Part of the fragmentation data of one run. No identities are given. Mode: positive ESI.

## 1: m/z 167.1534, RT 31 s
84.9594=100|102.9698=27|120.9803=15|125.9856=3|143.9962=8|167.1536=55

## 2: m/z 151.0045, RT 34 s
82.0135=10|86.9923=10|100.0238=48|105.0028=27|106.9757=4|110.0081=11|118.0342=12|123.0132=5|128.0186=100|146.0291=14

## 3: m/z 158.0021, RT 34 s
78.9968=11|97.0072=47|106.9914=57|111.9678=7|116.9613=4|125.0019=100|134.9719=4

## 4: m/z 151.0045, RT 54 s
89.0594=100|100.0240=12|105.0029=8|106.9757=6|115.9813=5|128.0186=21|146.0290=6

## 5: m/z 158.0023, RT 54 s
78.9968=11|84.9594=12|97.0072=47|98.0595=3|102.9698=3|106.9914=56|112.0864=4|125.0019=100

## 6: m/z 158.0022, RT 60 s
78.9969=11|97.0072=44|106.9914=57|125.0019=100

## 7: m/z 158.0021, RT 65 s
78.9969=11|97.0072=44|106.9915=57|125.0020=100

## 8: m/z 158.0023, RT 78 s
78.9969=11|97.0072=44|106.9915=52|125.0020=100

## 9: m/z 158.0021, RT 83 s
78.9968=9|97.0072=43|106.9914=52|125.0020=100

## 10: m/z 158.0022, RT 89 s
78.9968=10|97.0072=44|106.9914=53|125.0019=100

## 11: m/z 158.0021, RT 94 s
78.9969=10|97.0072=43|106.9914=50|125.0019=100

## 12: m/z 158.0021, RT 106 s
78.9968=11|97.0072=44|98.0597=4|106.9915=51|125.0020=100

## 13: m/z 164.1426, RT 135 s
100.0237=6|117.9653=2|118.9671=2|121.0887=2|141.0237=2|146.0593=3|164.1428=100

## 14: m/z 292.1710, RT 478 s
100.0753=12|156.1377=100|292.1725=15

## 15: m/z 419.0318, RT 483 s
121.1005=4|267.1012=4|285.1103=7|287.1165=31|301.1304=23|303.1491=5|323.0922=22|366.1675=5|401.1950=21|419.0317=100

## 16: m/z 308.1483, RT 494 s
116.0523=42|137.0411=2|172.1147=34|204.0872=2|217.0851=3|224.1163=3|241.0857=1|259.0952=2|308.1483=100

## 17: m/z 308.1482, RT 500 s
116.0523=39|137.0414=1|172.1146=31|204.0868=2|308.1482=100

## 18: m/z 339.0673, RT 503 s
84.9594=90|102.9697=23|120.9803=5|272.1371=4|288.0557=38|298.0401=17|306.0661=13|316.0508=100|334.0609=21|339.0680=4

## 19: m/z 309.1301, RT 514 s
115.0748=1|193.0485=33|249.1106=22|253.1687=1|277.1055=26|309.1285=100

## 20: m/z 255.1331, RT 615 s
130.1583=100|156.1376=11

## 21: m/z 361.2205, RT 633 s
129.0176=38|134.0957=5|185.0800=19|188.1074=7|268.1681=4|275.1162=8|288.1367=21|290.1385=6|303.1484=9|305.1630=100

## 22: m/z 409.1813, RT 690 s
81.0698=5|91.9105=6|95.0849=8|116.0522=71|172.1145=100|186.8837=6|204.0867=21|365.8163=6

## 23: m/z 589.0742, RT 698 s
103.0537=16|121.0644=3|131.0486=100|150.1035=6|276.9029=11|427.0074=11|452.9854=4|557.0481=9

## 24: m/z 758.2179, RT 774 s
91.0569=36|149.0440=12|167.0545=38|225.0415=18|239.0941=23|281.0491=11|299.0596=100|344.9734=16|359.0267=35|415.0347=16

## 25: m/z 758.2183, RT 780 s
91.0570=34|149.0442=12|167.0545=30|225.0420=17|239.0941=24|281.0499=12|299.0600=100|344.9743=18|355.0685=12|359.0270=39

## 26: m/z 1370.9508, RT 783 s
327.0769=6|383.1383=18|439.2013=50|495.2634=100|551.3257=54|607.3879=48|663.4507=63|708.5114=5

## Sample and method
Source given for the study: environmental samples
Instrument: Q Exactive
Extract: solid phase extraction (PPL), methanol
Setting: Amazon rain-forest soil
Material: soil dissolved organic matter
Method: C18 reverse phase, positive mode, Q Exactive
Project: Soil DOM
